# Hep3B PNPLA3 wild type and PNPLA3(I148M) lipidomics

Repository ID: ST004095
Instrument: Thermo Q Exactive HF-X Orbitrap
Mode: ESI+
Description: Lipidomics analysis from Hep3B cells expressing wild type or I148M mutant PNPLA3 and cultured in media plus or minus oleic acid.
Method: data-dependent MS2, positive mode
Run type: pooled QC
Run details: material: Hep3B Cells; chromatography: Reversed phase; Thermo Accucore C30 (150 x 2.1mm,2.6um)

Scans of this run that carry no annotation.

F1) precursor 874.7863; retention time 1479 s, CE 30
93.9426; 49 / 98.1178; 42 / 103.9326; 43 / 117.1243; 41 / 159.9436; 49 / 264.3104; 47 / 302.7830; 100 / 302.8026; 65 / 655.9514; 54 / 827.1043; 51

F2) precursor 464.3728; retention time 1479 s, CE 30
74.0968; 23 / 101.1038; 21 / 149.0227; 26 / 269.9710; 27 / 280.8430; 22 / 302.7867; 100 / 319.1590; 30

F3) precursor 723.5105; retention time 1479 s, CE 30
159.9687; 23 / 302.7971; 84 / 394.4199; 23 / 439.2020; 27 / 495.2650; 100 / 551.3275; 70 / 597.5254; 24 / 671.9048; 23 / 693.4553; 23 / 701.9799; 44

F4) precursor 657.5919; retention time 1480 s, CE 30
105.0702; 28 / 211.0145; 20 / 211.0262; 100 / 219.1213; 12 / 302.7932; 33 / 358.3093; 94 / 384.3251; 43 / 429.7566; 16 / 452.7816; 14 / 621.2268; 13

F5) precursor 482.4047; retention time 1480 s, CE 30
59.0460; 27 / 75.0258; 32 / 89.0601; 100 / 133.0858; 84 / 198.1512; 31 / 275.7755; 30 / 302.7828; 58 / 337.0554; 32 / 389.6718; 30 / 441.2988; 32

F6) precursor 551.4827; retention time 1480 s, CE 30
57.0639; 77 / 93.9969; 80 / 96.9677; 87 / 171.0144; 92 / 278.3189; 87 / 300.1738; 88 / 302.7840; 87 / 326.2845; 100 / 525.0203; 84 / 551.4756; 88

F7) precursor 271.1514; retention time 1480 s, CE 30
59.9728; 6 / 61.9972; 6 / 64.0337; 5 / 213.9649; 23 / 229.1039; 17 / 271.1508; 100

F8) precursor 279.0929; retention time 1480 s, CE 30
57.0705; 7 / 79.9854; 4 / 124.9690; 3 / 132.0263; 3 / 135.0807; 4 / 149.0232; 36 / 219.0573; 7 / 279.0927; 100

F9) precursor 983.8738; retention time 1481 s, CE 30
105.0699; 4 / 117.0702; 3 / 131.0852; 4 / 302.7878; 6 / 355.2991; 11 / 367.2985; 6 / 384.3253; 100 / 401.3516; 27

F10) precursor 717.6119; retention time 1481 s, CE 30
204.0799; 58 / 240.8155; 47 / 302.7856; 87 / 384.3254; 100 / 637.9760; 49 / 663.5654; 58 / 674.1718; 56

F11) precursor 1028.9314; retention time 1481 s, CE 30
117.0055; 6 / 302.7814; 19 / 302.8022; 11 / 384.3251; 100 / 385.3286; 8 / 401.3512; 43 / 644.5419; 6 / 703.9494; 9 / 704.0091; 10 / 789.4670; 7

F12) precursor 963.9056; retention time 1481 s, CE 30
95.9937; 8 / 100.1123; 26 / 118.9647; 6 / 213.1917; 15 / 213.2042; 29 / 302.7937; 11 / 359.1332; 7 / 364.3560; 26 / 381.3831; 100 / 645.6274; 47

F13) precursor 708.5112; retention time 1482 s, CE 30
120.9508; 33 / 185.7773; 31 / 214.0746; 70 / 214.0870; 53 / 302.7935; 39 / 326.3007; 31 / 495.2646; 71 / 551.3282; 100 / 608.5421; 31 / 699.2687; 34

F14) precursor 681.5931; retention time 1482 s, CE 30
100.1123; 25 / 105.0700; 4 / 117.1385; 2 / 122.0963; 2 / 214.1999; 3 / 214.2121; 3 / 364.3566; 24 / 381.3831; 100 / 384.3259; 3 / 645.6285; 31

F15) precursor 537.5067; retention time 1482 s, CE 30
62.0713; 13 / 93.0368; 13 / 191.9107; 11 / 210.9449; 100 / 281.2945; 16 / 282.2783; 77 / 302.7834; 21 / 302.8002; 13 / 398.7712; 13 / 519.6158; 11

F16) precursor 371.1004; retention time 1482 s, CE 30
52.9515; 30 / 62.0950; 30 / 73.0473; 38 / 91.0577; 78 / 129.0547; 47 / 156.0385; 32 / 211.8229; 29 / 285.0092; 100 / 302.7823; 44 / 302.7992; 68

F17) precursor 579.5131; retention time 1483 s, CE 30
54.0703; 49 / 66.0308; 51 / 86.0860; 51 / 220.0573; 59 / 302.7871; 100 / 353.0621; 57 / 370.9791; 55 / 454.8414; 55 / 527.0862; 59 / 568.4085; 62

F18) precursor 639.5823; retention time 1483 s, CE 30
97.0374; 23 / 105.0701; 29 / 159.9592; 23 / 172.1098; 23 / 204.0341; 21 / 302.7847; 100 / 352.1910; 26 / 358.3100; 50 / 478.8253; 23 / 570.7978; 23

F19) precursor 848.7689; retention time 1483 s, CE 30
79.1082; 23 / 87.0865; 21 / 114.8994; 23 / 232.9192; 23 / 271.3057; 26 / 302.7911; 100 / 443.1704; 25 / 455.1004; 24 / 701.5285; 30

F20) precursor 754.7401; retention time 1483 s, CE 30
66.0342; 40 / 74.0969; 100 / 100.9120; 41 / 265.1423; 39 / 302.7910; 99 / 323.0045; 40 / 418.9525; 46 / 433.6910; 38 / 645.6290; 52 / 653.3374; 44

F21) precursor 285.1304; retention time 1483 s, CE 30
62.0677; 21 / 80.0413; 17 / 104.9727; 21 / 191.0110; 18 / 201.0379; 17 / 211.0232; 100 / 211.0352; 64 / 211.0433; 23 / 277.7354; 20 / 285.1302; 47

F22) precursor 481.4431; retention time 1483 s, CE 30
51.0350; 34 / 82.0368; 30 / 95.0858; 34 / 123.1398; 29 / 211.0145; 100 / 211.0332; 96 / 279.9934; 31 / 302.7909; 63 / 459.0821; 36 / 481.4413; 45

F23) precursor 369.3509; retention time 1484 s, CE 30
57.0234; 33 / 147.1165; 42 / 175.1478; 39 / 196.1783; 33 / 215.1787; 31 / 215.2314; 73 / 252.9964; 30 / 282.9438; 29 / 306.2780; 69 / 369.3504; 100

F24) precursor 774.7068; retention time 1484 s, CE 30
70.0639; 3 / 74.0969; 100 / 108.1258; 3 / 117.9457; 3 / 234.7413; 3 / 373.0258; 3 / 384.3251; 23 / 401.3526; 7 / 571.7493; 4 / 766.0961; 4

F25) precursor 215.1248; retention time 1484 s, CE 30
64.9617; 5 / 99.0418; 7 / 109.1016; 8 / 123.8997; 5 / 137.0596; 5 / 137.0958; 6 / 155.0699; 6 / 155.1065; 15 / 169.0856; 6 / 215.1252; 100

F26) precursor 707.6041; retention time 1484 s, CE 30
55.0287; 11 / 159.9615; 16 / 176.9790; 15 / 302.7824; 41 / 520.8826; 16 / 582.6243; 15 / 707.6042; 100

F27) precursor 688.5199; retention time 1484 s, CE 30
89.0600; 71 / 92.1297; 39 / 110.9911; 42 / 133.0860; 67 / 207.0578; 44 / 302.7927; 100 / 321.7515; 43 / 330.8241; 42 / 466.8637; 41 / 674.4256; 42

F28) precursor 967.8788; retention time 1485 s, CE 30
88.8802; 11 / 105.0699; 16 / 302.7952; 40 / 355.2982; 16 / 384.3250; 100 / 386.3400; 31 / 401.3517; 22 / 445.5085; 13 / 740.5865; 12 / 908.9915; 12

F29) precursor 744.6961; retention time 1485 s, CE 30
60.0813; 71 / 67.9283; 57 / 237.7917; 54 / 302.7976; 97 / 384.3242; 95 / 386.3412; 100 / 417.3453; 52 / 520.5897; 59 / 665.6370; 52 / 701.8555; 61

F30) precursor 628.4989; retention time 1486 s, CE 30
89.0600; 27 / 101.1357; 10 / 133.0856; 19 / 165.1569; 9 / 210.8021; 100 / 271.3093; 9 / 302.1354; 9 / 302.7841; 17 / 302.8015; 11 / 374.8793; 10

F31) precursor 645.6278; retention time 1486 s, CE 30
100.1123; 35 / 117.1387; 5 / 213.2547; 4 / 213.2642; 17 / 302.7964; 3 / 364.3567; 21 / 381.3832; 100 / 599.5375; 4 / 601.3695; 3 / 631.1682; 4

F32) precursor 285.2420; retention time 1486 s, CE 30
123.1161; 40 / 189.1636; 55 / 198.9003; 35 / 213.1170; 45 / 213.1348; 82 / 243.0834; 100 / 243.1952; 47 / 275.7500; 42

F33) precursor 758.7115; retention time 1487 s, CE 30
74.0969; 100 / 91.0578; 6 / 161.2029; 6 / 184.0731; 14 / 214.9288; 20 / 294.9474; 6 / 302.7886; 10 / 384.3246; 10 / 386.3407; 10 / 456.2927; 6

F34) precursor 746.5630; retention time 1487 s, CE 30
89.0601; 4 / 105.0700; 5 / 117.0701; 4 / 302.7867; 3 / 355.2981; 9 / 367.2989; 5 / 384.3251; 100 / 385.3279; 6 / 401.3517; 38 / 402.3550; 4

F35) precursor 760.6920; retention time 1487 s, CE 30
184.0731; 38 / 210.8685; 100 / 302.7902; 29 / 306.1349; 11 / 320.7783; 11 / 373.6573; 12 / 384.3260; 20 / 385.3293; 22 / 406.3323; 11 / 611.5086; 11

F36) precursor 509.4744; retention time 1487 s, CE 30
93.0370; 29 / 114.0419; 18 / 126.0545; 19 / 302.7933; 100 / 312.2417; 19 / 412.6920; 22 / 496.0385; 22

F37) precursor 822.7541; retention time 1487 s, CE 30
183.8304; 31 / 192.0727; 34 / 252.0042; 31 / 269.0930; 35 / 277.0774; 36 / 302.7895; 100 / 503.0702; 33 / 533.5310; 37

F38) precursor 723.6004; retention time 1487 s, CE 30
71.0266; 4 / 81.8972; 4 / 159.9676; 4 / 302.7827; 15 / 302.8039; 7 / 435.0016; 4 / 495.2634; 20 / 551.3259; 9 / 705.8888; 8 / 723.5997; 100

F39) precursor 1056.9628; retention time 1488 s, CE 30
74.0969; 100 / 175.1896; 17 / 214.9238; 34 / 214.9339; 33 / 296.3459; 19 / 302.7875; 24 / 384.3242; 66 / 401.3509; 20 / 457.2448; 20 / 577.3153; 20

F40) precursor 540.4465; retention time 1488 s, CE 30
89.0601; 72 / 129.1321; 32 / 133.0859; 53 / 178.2314; 29 / 179.9933; 28 / 270.2586; 31 / 302.7859; 100 / 394.2530; 36 / 426.1785; 34 / 540.4501; 40

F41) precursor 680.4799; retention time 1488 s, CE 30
100.1124; 35 / 222.1540; 46 / 302.7921; 100 / 349.2256; 34 / 447.9018; 36 / 467.7377; 38 / 492.0349; 36 / 495.2651; 69 / 551.3295; 49 / 553.2201; 37

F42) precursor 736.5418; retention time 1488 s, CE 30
74.0970; 100 / 211.7512; 12 / 296.3578; 11 / 341.2763; 11 / 397.8215; 11 / 481.4290; 11 / 495.2635; 12 / 597.0133; 11 / 597.1395; 11 / 682.1507; 14

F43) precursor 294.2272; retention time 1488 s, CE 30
62.0206; 16 / 63.0859; 15 / 153.1427; 18 / 157.0494; 100 / 171.1373; 46 / 203.1067; 35 / 217.1059; 18 / 221.1167; 48 / 227.7417; 15 / 279.9280; 14

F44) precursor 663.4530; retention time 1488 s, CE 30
100.1123; 25 / 136.8785; 6 / 302.7972; 9 / 364.3559; 22 / 381.3831; 100 / 439.2005; 12 / 448.8863; 5 / 495.2645; 44 / 551.3260; 10 / 645.6262; 11

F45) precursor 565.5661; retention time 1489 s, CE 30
93.0370; 30 / 158.0530; 20 / 159.9953; 21 / 275.0716; 21 / 282.2775; 100 / 301.9072; 21 / 302.7853; 28 / 310.3098; 83 / 327.3347; 27 / 472.1189; 23

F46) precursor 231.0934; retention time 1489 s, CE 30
102.9774; 5 / 111.1132; 7 / 127.1116; 11 / 157.0332; 6 / 214.7776; 6 / 231.0930; 100

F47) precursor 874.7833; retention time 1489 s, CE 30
125.0490; 49 / 163.9520; 47 / 176.1359; 64 / 276.9196; 48 / 302.7812; 100 / 302.8120; 61 / 316.3144; 50 / 526.0590; 53 / 575.5034; 58 / 786.0583; 57

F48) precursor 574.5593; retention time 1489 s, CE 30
97.1237; 24 / 213.1645; 52 / 213.1768; 100 / 219.0460; 25 / 302.7985; 25 / 310.6917; 22 / 537.7703; 23 / 540.0131; 24

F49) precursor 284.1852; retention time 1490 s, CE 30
106.0223; 88 / 151.1467; 100 / 204.8342; 95

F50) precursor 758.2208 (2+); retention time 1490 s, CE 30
167.0709; 26 / 184.0733; 57 / 214.6059; 50 / 214.6160; 39 / 299.0614; 100 / 302.7952; 72 / 359.0274; 39 / 384.3243; 66 / 386.3423; 45 / 1123.7617; 26

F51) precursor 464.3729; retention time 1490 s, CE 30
56.9184; 18 / 108.8664; 22 / 141.1766; 19 / 145.1022; 22 / 149.0226; 22 / 302.7968; 100 / 344.0709; 24 / 377.4243; 28

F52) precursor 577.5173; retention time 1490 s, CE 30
93.0370; 38 / 155.9321; 26 / 159.9829; 26 / 207.8564; 31 / 210.2476; 28 / 261.2614; 26 / 302.7863; 100 / 433.4951; 33 / 449.0078; 29 / 577.5110; 58

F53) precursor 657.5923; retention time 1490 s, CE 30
105.0702; 18 / 211.0123; 17 / 211.0240; 100 / 250.2168; 11 / 302.7817; 16 / 302.8014; 17 / 345.1996; 10 / 358.3093; 77 / 384.3250; 42 / 418.7519; 14

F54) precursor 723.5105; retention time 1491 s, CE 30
293.6890; 18 / 302.7812; 29 / 302.7994; 27 / 334.0137; 20 / 379.1122; 20 / 396.3599; 19 / 456.1313; 21 / 485.2215; 21 / 495.2640; 100 / 551.3275; 55

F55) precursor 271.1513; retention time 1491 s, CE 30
57.9799; 6 / 95.0860; 6 / 111.0096; 7 / 128.0900; 6 / 198.2376; 6 / 211.0936; 12 / 213.9552; 12 / 213.9672; 17 / 229.1044; 14 / 271.1512; 100

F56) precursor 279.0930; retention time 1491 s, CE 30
57.0705; 5 / 58.9096; 3 / 59.8915; 3 / 62.0878; 5 / 72.9154; 3 / 149.0230; 29 / 175.9992; 4 / 219.0568; 7 / 279.0927; 100

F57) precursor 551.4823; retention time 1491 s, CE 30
150.1435; 39 / 155.0976; 35 / 290.9146; 32 / 302.7899; 100 / 439.2036; 43 / 488.8095; 38 / 551.4847; 37

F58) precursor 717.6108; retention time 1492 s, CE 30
130.0470; 33 / 169.0881; 34 / 169.1414; 35 / 242.0232; 35 / 302.7852; 84 / 302.8031; 38 / 384.3253; 100 / 406.2524; 37 / 653.5372; 43

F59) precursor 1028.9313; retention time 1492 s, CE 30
173.0271; 5 / 302.7917; 29 / 355.2987; 10 / 367.2999; 6 / 384.3251; 100 / 385.3291; 10 / 401.3508; 37 / 699.4529; 6 / 704.0182; 8 / 869.4337; 6

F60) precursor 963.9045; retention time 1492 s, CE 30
100.1122; 32 / 213.1946; 15 / 213.2070; 25 / 302.7868; 12 / 311.8597; 7 / 364.3561; 27 / 381.3835; 100 / 636.4304; 7 / 645.6288; 60 / 700.2317; 7

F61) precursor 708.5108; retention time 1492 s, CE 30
97.1100; 40 / 137.8522; 35 / 159.9861; 38 / 163.9222; 43 / 269.0849; 37 / 302.7831; 90 / 401.3021; 39 / 495.2656; 100 / 551.3262; 87 / 653.8471; 39

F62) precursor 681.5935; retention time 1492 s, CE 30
100.1123; 27 / 105.0699; 3 / 214.2679; 5 / 364.3568; 21 / 381.3832; 100 / 384.3248; 4 / 400.3187; 2 / 645.6284; 25

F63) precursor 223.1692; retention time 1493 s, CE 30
73.0287; 12 / 89.0599; 29 / 107.0856; 13 / 112.0211; 14 / 149.0230; 34 / 151.1107; 14 / 178.0842; 12 / 205.1587; 17 / 208.8557; 12 / 223.1689; 100

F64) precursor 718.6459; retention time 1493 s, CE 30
76.9276; 17 / 214.1252; 31 / 214.1370; 31 / 302.7875; 19 / 384.3255; 100 / 385.3299; 18 / 391.1701; 19 / 401.3516; 28 / 476.8560; 17 / 524.3163; 17

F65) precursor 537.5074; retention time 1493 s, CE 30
68.0391; 13 / 73.0804; 13 / 93.0368; 20 / 210.7888; 13 / 281.2945; 49 / 282.2786; 100 / 299.3044; 14 / 302.7954; 39 / 412.7242; 14 / 537.5047; 23

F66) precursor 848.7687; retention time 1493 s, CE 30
78.0406; 49 / 127.0309; 49 / 296.8092; 54 / 298.1569; 49 / 302.7837; 100 / 497.8919; 57 / 506.8107; 55 / 655.2939; 51 / 701.3604; 66 / 722.2344; 52

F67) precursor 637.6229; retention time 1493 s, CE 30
130.9568; 53 / 135.9482; 54 / 302.7882; 100 / 355.3663; 78 / 389.1470; 64 / 439.7116; 71 / 464.3573; 67 / 506.9977; 58 / 562.3403; 63 / 610.9730; 56

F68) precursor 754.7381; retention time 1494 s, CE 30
74.0969; 47 / 98.8894; 27 / 208.2358; 29 / 302.7928; 100 / 381.3822; 58 / 606.4288; 28 / 618.8336; 30 / 674.9136; 31 / 701.4338; 37 / 729.7875; 29

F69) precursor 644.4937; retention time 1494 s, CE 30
62.0715; 30 / 89.0600; 39 / 133.0855; 27 / 210.9351; 71 / 210.9477; 100 / 287.8340; 17 / 302.7827; 21 / 302.7997; 26 / 312.3043; 26 / 557.0693; 18

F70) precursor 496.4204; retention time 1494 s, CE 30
62.0095; 28 / 89.0600; 53 / 125.8807; 22 / 133.0854; 49 / 210.9265; 100 / 210.9439; 99 / 259.9540; 25 / 302.7992; 55 / 344.0458; 25 / 359.2176; 23

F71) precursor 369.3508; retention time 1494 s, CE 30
64.9095; 32 / 65.9821; 28 / 102.9929; 35 / 161.1321; 38 / 202.0161; 29 / 215.1595; 100 / 369.3504; 57

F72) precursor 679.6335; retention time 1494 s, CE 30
100.1127; 35 / 110.8971; 37 / 235.0315; 33 / 259.7224; 35 / 302.7947; 100 / 381.3830; 53 / 397.3775; 57 / 472.6860; 34 / 493.4526; 41 / 658.7602; 39

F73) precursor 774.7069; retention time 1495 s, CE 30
57.0489; 3 / 74.0969; 100 / 102.0563; 3 / 161.0576; 3 / 293.2832; 3 / 384.3260; 18 / 401.3519; 7 / 593.1506; 4 / 631.3594; 3 / 727.7166; 4

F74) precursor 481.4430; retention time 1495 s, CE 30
61.9646; 55 / 61.9870; 52 / 110.9550; 56 / 124.8697; 60 / 152.1646; 57 / 209.9552; 70 / 214.7945; 65 / 214.8042; 100 / 214.8157; 95 / 382.8294; 57

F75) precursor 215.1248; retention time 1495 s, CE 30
51.9014; 9 / 99.0416; 11 / 109.1012; 17 / 127.0751; 12 / 137.0594; 9 / 155.0700; 16 / 155.1067; 13 / 164.9903; 12 / 169.0852; 10 / 215.1250; 100

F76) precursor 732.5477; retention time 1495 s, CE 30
89.0600; 20 / 170.9126; 14 / 184.0729; 42 / 302.7847; 34 / 330.8833; 16 / 384.3254; 100 / 387.3438; 17 / 396.2464; 17 / 401.3518; 23 / 405.2563; 16

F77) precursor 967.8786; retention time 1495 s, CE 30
105.0699; 16 / 200.7658; 16 / 302.7842; 39 / 346.1616; 13 / 384.3254; 100 / 385.3287; 16 / 386.3407; 45 / 401.3504; 19 / 823.2660; 12 / 868.7092; 12

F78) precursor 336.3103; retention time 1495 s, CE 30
89.0600; 79 / 151.0962; 100 / 162.8854; 43 / 244.0972; 54 / 256.8475; 41 / 257.9687; 42 / 276.1902; 47

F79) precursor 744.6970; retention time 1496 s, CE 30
56.0337; 40 / 60.0814; 44 / 62.0038; 39 / 139.0849; 41 / 302.7896; 53 / 384.3252; 100 / 386.3410; 86 / 479.0376; 40 / 571.3601; 39 / 694.2729; 43

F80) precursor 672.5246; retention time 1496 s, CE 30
62.0347; 27 / 89.0601; 51 / 133.0856; 31 / 172.0047; 23 / 211.9417; 79 / 211.9548; 100 / 286.3389; 26 / 302.7953; 51 / 482.7367; 24 / 517.9417; 24

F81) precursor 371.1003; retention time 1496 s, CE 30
56.0354; 17 / 59.9278; 20 / 73.0473; 36 / 91.0578; 100 / 111.0445; 26 / 112.1279; 22 / 160.9232; 21 / 208.7805; 20 / 285.0091; 84 / 302.7953; 38

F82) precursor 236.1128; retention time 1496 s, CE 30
58.9301; 40 / 58.9555; 41 / 60.0465; 47 / 104.0115; 49 / 109.9740; 41 / 147.9925; 41 / 159.0650; 100 / 176.0697; 45 / 214.1990; 86 / 228.2484; 42

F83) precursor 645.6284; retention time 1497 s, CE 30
89.0602; 4 / 100.1123; 36 / 117.1386; 4 / 166.8688; 3 / 302.7859; 11 / 364.3565; 24 / 381.3828; 100 / 567.6335; 3 / 621.0376; 4 / 633.1776; 4

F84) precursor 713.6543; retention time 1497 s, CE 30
281.8009; 29 / 294.7997; 36 / 302.7765; 34 / 302.7943; 100 / 305.0035; 29 / 414.3721; 36 / 500.5051; 29 / 604.6246; 34 / 633.0933; 33 / 678.8214; 33

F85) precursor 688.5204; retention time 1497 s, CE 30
60.0000; 32 / 64.0841; 27 / 89.0600; 89 / 133.0855; 59 / 177.0292; 32 / 302.7951; 100 / 322.2151; 39 / 396.8221; 34

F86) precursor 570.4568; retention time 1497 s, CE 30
89.0601; 100 / 133.0856; 88 / 221.1062; 21 / 302.7973; 65

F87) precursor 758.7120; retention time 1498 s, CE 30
62.0749; 7 / 74.0969; 100 / 184.0732; 15 / 210.8695; 43 / 210.8822; 15 / 299.0626; 6 / 302.7896; 15 / 384.3253; 11 / 386.3398; 8 / 404.4130; 6

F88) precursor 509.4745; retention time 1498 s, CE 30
68.0707; 24 / 93.0368; 26 / 109.0527; 22 / 213.2663; 100 / 302.7932; 32 / 387.8373; 23 / 429.4202; 23 / 479.7222; 25 / 497.0873; 25 / 509.4721; 54

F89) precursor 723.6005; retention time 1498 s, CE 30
137.8893; 4 / 253.9704; 4 / 302.7833; 10 / 302.8043; 7 / 312.7929; 4 / 357.9962; 4 / 495.2646; 22 / 551.3280; 9 / 723.5992; 100

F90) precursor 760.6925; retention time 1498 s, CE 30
62.0838; 48 / 184.0732; 100 / 211.8421; 43 / 213.8248; 42 / 267.7218; 44 / 302.7993; 66 / 357.8949; 44 / 384.3253; 89 / 385.3283; 88 / 655.9374; 46

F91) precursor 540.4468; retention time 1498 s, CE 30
66.0973; 24 / 74.0342; 30 / 89.0600; 100 / 122.1316; 26 / 130.1399; 31 / 133.0856; 38 / 302.7973; 36 / 402.9304; 29 / 403.9085; 30 / 514.5126; 33

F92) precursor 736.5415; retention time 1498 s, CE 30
58.8979; 9 / 74.0969; 100 / 104.8956; 8 / 217.7598; 11 / 231.8658; 9 / 242.0999; 8 / 302.7917; 24 / 527.2678; 10 / 577.1309; 9 / 652.8079; 9

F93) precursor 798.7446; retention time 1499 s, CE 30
62.9564; 32 / 114.1277; 100 / 121.9098; 34 / 197.1920; 33 / 302.7885; 92 / 502.6660; 38 / 564.2062; 35 / 633.1091; 40 / 651.0469; 32 / 676.7571; 35

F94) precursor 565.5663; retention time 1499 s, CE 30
67.0264; 22 / 103.1258; 24 / 159.9329; 22 / 218.9992; 23 / 282.2786; 100 / 302.7948; 37 / 310.3100; 88 / 453.9972; 26 / 477.3425; 23 / 551.2801; 22

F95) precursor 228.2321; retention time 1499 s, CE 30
69.9737; 3 / 84.9600; 3 / 105.0337; 7 / 147.1161; 4 / 149.0594; 42 / 210.8928; 7 / 210.9026; 35 / 210.9183; 5 / 213.9004; 4 / 228.2317; 100

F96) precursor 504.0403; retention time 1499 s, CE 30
91.9594; 36 / 150.8436; 36 / 158.1353; 37 / 191.9817; 39 / 239.8164; 39 / 262.3128; 40 / 291.0154; 39 / 302.7947; 83 / 358.6562; 36 / 487.0125; 100

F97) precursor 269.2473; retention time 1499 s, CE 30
81.0702; 54 / 85.0652; 57 / 95.0856; 54 / 204.9697; 49 / 269.2464; 100

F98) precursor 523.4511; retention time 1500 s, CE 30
270.0985; 43 / 299.1292; 43 / 302.7820; 100 / 302.8019; 83 / 306.3626; 43 / 328.0585; 43 / 397.2762; 44 / 415.9125; 55 / 461.3628; 48 / 493.0858; 46

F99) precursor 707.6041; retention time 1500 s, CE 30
63.0013; 10 / 74.9641; 9 / 154.0183; 10 / 274.7364; 10 / 318.9780; 9 / 402.2770; 11 / 494.3527; 10 / 625.7755; 9 / 699.1489; 10 / 707.6032; 100

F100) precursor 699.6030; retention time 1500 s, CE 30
211.1405; 100 / 302.7944; 32 / 358.3093; 14 / 384.3254; 35 / 400.3200; 21 / 417.3474; 12 / 463.2267; 11 / 482.4010; 10 / 582.9600; 10 / 649.6382; 10
